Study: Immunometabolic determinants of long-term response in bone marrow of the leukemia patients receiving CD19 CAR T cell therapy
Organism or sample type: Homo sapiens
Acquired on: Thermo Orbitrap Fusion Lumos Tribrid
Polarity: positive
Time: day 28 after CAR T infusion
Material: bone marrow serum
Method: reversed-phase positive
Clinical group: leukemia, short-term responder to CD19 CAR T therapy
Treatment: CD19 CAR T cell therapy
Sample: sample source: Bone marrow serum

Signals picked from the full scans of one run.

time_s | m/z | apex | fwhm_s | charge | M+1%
452 | 1039.8342 | 4.2e6 | 2 | - | -
452 | 1177.9404 | 3.6e6 | 2 | - | -
452 | 974.4763 | 3.4e6 | 3 | - | -
452 | 1198.9476 | 3.2e6 | 3 | - | -
452 | 1065.6187 | 2.8e6 | 4 | - | -
452 | 1185.5536 | 2.7e6 | 4 | - | -
452 | 1142.1785 | 2.6e6 | 3 | - | -
452 | 1199.1954 | 2.6e6 | 3 | - | -
452 | 603.8730 | 2.5e6 | 3 | - | -
452 | 1252.4679 | 2.5e6 | 2 | - | -
452 | 663.6577 | 2.0e6 | 4 | - | -
452 | 1065.5067 | 1.6e6 | 5 | - | -
453 | 943.4551 | 6.4e6 | 2 | - | -
453 | 975.1451 | 6.3e6 | 2 | - | -
453 | 1252.8968 | 6.2e6 | 2 | - | -
453 | 974.5882 | 6.0e6 | 3 | 3 | 144
453 | 1183.5649 | 5.9e6 | 3 | - | -
453 | 942.7534 | 5.8e6 | 2 | 2 | 104
453 | 1346.2144 | 5.7e6 | 3 | - | -
453 | 1169.6878 | 5.3e6 | 3 | - | -
453 | 1169.3094 | 5.0e6 | 2 | 2 | 94
453 | 1096.1607 | 4.9e6 | 3 | - | -
453 | 1052.2823 | 4.7e6 | 3 | - | -
453 | 1196.8262 | 4.6e6 | 3 | - | -
453 | 1039.6096 | 4.5e6 | 2 | 3 | 125
453 | 1198.6948 | 4.4e6 | 2 | - | -
453 | 943.5562 | 4.4e6 | 3 | - | -
453 | 1184.0599 | 4.1e6 | 3 | 1 | 69
453 | 1183.4361 | 4.0e6 | 3 | 2 | 125
453 | 1096.0349 | 4.0e6 | 2 | - | -
453 | 1252.6087 | 4.0e6 | 2 | 1 | 77
453 | 1169.4343 | 3.8e6 | 3 | 2 | 113
453 | 603.7820 | 3.5e6 | 5 | - | -
453 | 877.4313 | 3.4e6 | 3 | - | -
453 | 130.9515 | 3.3e6 | 3 | - | -
453 | 1046.1684 | 3.3e6 | 3 | - | -
453 | 1040.0571 | 3.1e6 | 3 | - | -
453 | 130.9376 | 3.0e6 | 3 | - | -
453 | 1184.9284 | 3.0e6 | 4 | 2 | 121
453 | 542.1499 | 2.9e6 | 2 | - | -
453 | 857.3222 | 2.9e6 | 2 | - | -
453 | 130.9655 | 2.9e6 | 3 | - | -
453 | 1170.0622 | 2.8e6 | 2 | - | -
453 | 130.9793 | 2.8e6 | 3 | - | -
453 | 857.5952 | 2.7e6 | 3 | - | -
453 | 1045.9455 | 2.5e6 | 3 | - | -
453 | 1196.6939 | 2.4e6 | 3 | - | -
453 | 1052.0588 | 2.4e6 | 5 | 3 | 155
453 | 130.9237 | 2.2e6 | 2 | - | -
453 | 1172.8067 | 2.0e6 | 3 | 2 | 97
453 | 130.9932 | 1.9e6 | 2 | - | -
453 | 1352.7855 | 1.6e6 | 6 | - | -
453 | 971.3744 | 1.4e6 | 3 | - | -
453 | 972.2635 | 5.6e6 | 2 | - | -
453 | 178.2863 | 4.2e6 | 4 | - | -
453 | 1220.0769 | 4.1e6 | 3 | - | -
453 | 1176.8090 | 3.9e6 | 2 | - | -
453 | 1183.1842 | 3.9e6 | 3 | 2 | 128
453 | 1183.3119 | 3.8e6 | 3 | 2 | 183
453 | 1219.8263 | 3.7e6 | 3 | - | -
453 | 1235.4568 | 3.6e6 | 3 | - | -
453 | 1206.0707 | 3.6e6 | 3 | - | -
453 | 1052.5026 | 3.4e6 | 3 | - | -
453 | 1052.6175 | 3.4e6 | 2 | - | -
453 | 1336.4935 | 2.7e6 | 3 | - | -
453 | 1219.6983 | 2.7e6 | 3 | 2 | 113
453 | 1198.5673 | 2.6e6 | 4 | - | -
453 | 1206.5741 | 2.3e6 | 3 | - | -
453 | 1063.8443 | 1.8e6 | 2 | - | -
453 | 1387.7987 | 1.7e6 | 2 | - | -
453 | 1053.7181 | 1.7e6 | 3 | - | -
453 | 1181.4363 | 1.6e6 | 3 | - | -
453 | 1336.7817 | 1.5e6 | 3 | - | -
453 | 1051.9457 | 1.5e6 | 4 | - | -
453 | 1176.1835 | 1.1e6 | 3 | - | -
454 | 972.1636 | 5.2e6 | 2 | - | -
454 | 971.9637 | 4.9e6 | 2 | - | -
454 | 972.0635 | 4.6e6 | 3 | - | -
454 | 1206.1983 | 3.9e6 | 2 | - | -
454 | 1205.8216 | 3.0e6 | 2 | 2 | 153
454 | 1079.6252 | 2.8e6 | 2 | - | -
454 | 1336.6367 | 2.8e6 | 5 | - | -
454 | 1206.4493 | 2.5e6 | 2 | - | -
454 | 1220.3224 | 2.5e6 | 3 | - | -
454 | 1214.3266 | 2.4e6 | 2 | - | -
454 | 1209.1978 | 2.3e6 | 3 | - | -
454 | 974.3647 | 2.3e6 | 5 | 1 | 66
454 | 971.8633 | 2.1e6 | 2 | - | -
454 | 1219.9519 | 2.1e6 | 3 | 2 | 127
454 | 1072.0636 | 2.0e6 | 3 | - | -
454 | 1199.0712 | 1.8e6 | 3 | - | -
455 | 1205.9464 | 3.6e6 | 3 | - | -
455 | 1235.3347 | 1.7e6 | 2 | - | -
456 | 464.1916 | 6.3e6 | 2 | 1 | 25
456 | 620.4216 | 9.2e5 | 4 | - | -
456 | 333.1446 | 1.7e6 | 2 | - | -
456 | 414.3064 | 7.9e5 | 6 | - | -
457 | 514.1544 | 2.2e6 | 2 | - | -
457 | 113.9636 | 1.7e6 | 36 | - | -
457 | 137.9873 | 1.0e6 | 15 | - | -
459 | 128.9507 | 1.2e6 | 16 | - | -
459 | 269.1568 | 1.1e6 | 15 | - | -
459 | 145.0352 | 9.5e5 | 15 | - | -
459 | 167.9771 | 9.1e5 | 15 | - | -
459 | 1143.7004 | 8.3e5 | 3 | - | -
460 | 1143.8990 | 1.1e6 | 3 | - | -
460 | 125.9862 | 1.1e6 | 15 | - | -
460 | 1039.9092 | 9.5e5 | 3 | - | -
460 | 1039.8215 | 8.8e5 | 3 | - | -
460 | 224.0632 | 3.4e6 | 3 | - | -
460 | 458.3326 | 1.3e6 | 7 | - | -
460 | 1270.7756 | 9.2e5 | 5 | - | -
460 | 1144.0019 | 8.6e5 | 3 | - | -
461 | 542.1494 | 1.2e6 | 3 | - | -
461 | 1209.5225 | 1.0e6 | 3 | - | -
461 | 1209.3234 | 8.9e5 | 2 | - | -
461 | 169.9773 | 1.3e6 | 15 | - | -
461 | 139.9878 | 9.5e5 | 15 | - | -
461 | 1209.6215 | 8.0e5 | 2 | - | -
461 | 278.1387 | 7.6e5 | 4 | - | -
462 | 1184.3404 | 2.0e6 | 4 | - | -
462 | 1184.2130 | 1.5e6 | 3 | - | -
462 | 967.8840 | 1.4e6 | 3 | - | -
462 | 968.0092 | 1.3e6 | 2 | - | -
462 | 1106.0100 | 1.3e6 | 2 | - | -
462 | 1278.9507 | 1.2e6 | 3 | - | -
462 | 1162.6844 | 1.1e6 | 3 | - | -
462 | 967.7578 | 9.2e5 | 3 | 2 | 109
462 | 1106.4395 | 8.8e5 | 2 | - | -
462 | 1184.0880 | 1.3e6 | 2 | - | -
462 | 1278.8514 | 1.3e6 | 2 | - | -
462 | 968.1338 | 1.1e6 | 2 | - | -
462 | 1279.0497 | 1.1e6 | 4 | - | -
462 | 1162.7736 | 1.0e6 | 3 | - | -
462 | 1184.5869 | 8.0e5 | 3 | - | -
462 | 1183.9641 | 8.0e5 | 4 | - | -
463 | 530.1495 | 3.4e6 | 2 | - | -
463 | 502.3587 | 1.8e6 | 6 | 1 | 32
463 | 1278.7513 | 1.3e6 | 3 | - | -
463 | 558.1442 | 1.2e6 | 2 | - | -
463 | 126.0913 | 1.0e6 | 15 | - | -
463 | 497.0515 | 1.7e6 | 3 | - | -
463 | 499.0488 | 1.2e6 | 3 | - | -
465 | 546.3851 | 1.6e6 | 7 | 1 | 30
465 | 123.0804 | 1.0e6 | 15 | - | -
465 | 1135.4355 | 2.4e6 | 2 | - | -
465 | 1117.3066 | 2.0e6 | 5 | - | -
465 | 111.0202 | 1.6e6 | 16 | - | -
465 | 1297.3536 | 1.5e6 | 3 | - | -
465 | 1297.7867 | 1.5e6 | 3 | - | -
465 | 1277.0628 | 1.2e6 | 3 | - | -
465 | 1047.8806 | 1.1e6 | 3 | - | -
465 | 943.1919 | 1.1e6 | 2 | - | -
466 | 1297.9297 | 3.2e6 | 2 | - | -
466 | 1282.1936 | 2.6e6 | 3 | - | -
466 | 1297.6428 | 2.1e6 | 3 | - | -
466 | 1297.4984 | 2.1e6 | 3 | - | -
466 | 1121.7958 | 2.0e6 | 2 | - | -
466 | 1276.9194 | 1.9e6 | 3 | - | -
466 | 1298.0696 | 1.6e6 | 3 | - | -
466 | 1267.7766 | 1.6e6 | 2 | - | -
466 | 1135.5640 | 1.2e6 | 3 | - | -
466 | 1276.7751 | 1.2e6 | 3 | - | -
466 | 1135.8144 | 1.1e6 | 3 | - | -
466 | 1118.0503 | 8.3e5 | 3 | - | -
466 | 1486.2382 | 5.8e6 | 2 | 3 | 177
466 | 178.2877 | 5.3e6 | 3 | - | -
466 | 1273.7772 | 3.5e6 | 2 | - | -
466 | 1114.6823 | 2.7e6 | 3 | - | -
466 | 141.6100 | 2.4e6 | 2 | - | -
466 | 141.6259 | 2.3e6 | 2 | - | -
466 | 141.5941 | 2.3e6 | 2 | - | -
466 | 1486.0696 | 2.2e6 | 3 | 3 | 367
466 | 1268.3461 | 2.2e6 | 3 | - | -
466 | 1282.0514 | 2.0e6 | 3 | - | -
466 | 1282.4811 | 1.8e6 | 3 | - | -
466 | 1277.6322 | 1.8e6 | 2 | - | -
466 | 1272.4925 | 1.8e6 | 3 | - | -
466 | 1122.0443 | 1.7e6 | 2 | - | -
466 | 141.6418 | 1.7e6 | 2 | - | -
466 | 1280.4915 | 1.7e6 | 3 | - | -
466 | 1280.6341 | 1.7e6 | 3 | - | -
466 | 1281.9068 | 1.6e6 | 3 | - | -
466 | 1272.3479 | 1.6e6 | 3 | - | -
466 | 141.5782 | 1.5e6 | 2 | - | -
466 | 1280.7754 | 1.5e6 | 4 | - | -
466 | 123.9228 | 1.5e6 | 2 | - | -
466 | 123.9367 | 1.4e6 | 2 | - | -
466 | 123.9089 | 1.4e6 | 2 | - | -
466 | 1282.3381 | 1.3e6 | 3 | - | -
466 | 1268.0576 | 1.2e6 | 3 | - | -
466 | 141.6577 | 1.2e6 | 2 | - | -
466 | 1279.9166 | 1.2e6 | 2 | - | -
466 | 123.8950 | 1.2e6 | 2 | - | -
466 | 123.9506 | 1.1e6 | 2 | - | -
466 | 523.3589 | 1.1e6 | 11 | - | -
466 | 1120.8047 | 1.1e6 | 3 | - | -
466 | 1269.9198 | 8.0e5 | 4 | - | -
467 | 1280.2048 | 3.6e6 | 3 | - | -
467 | 1120.3063 | 2.8e6 | 3 | - | -
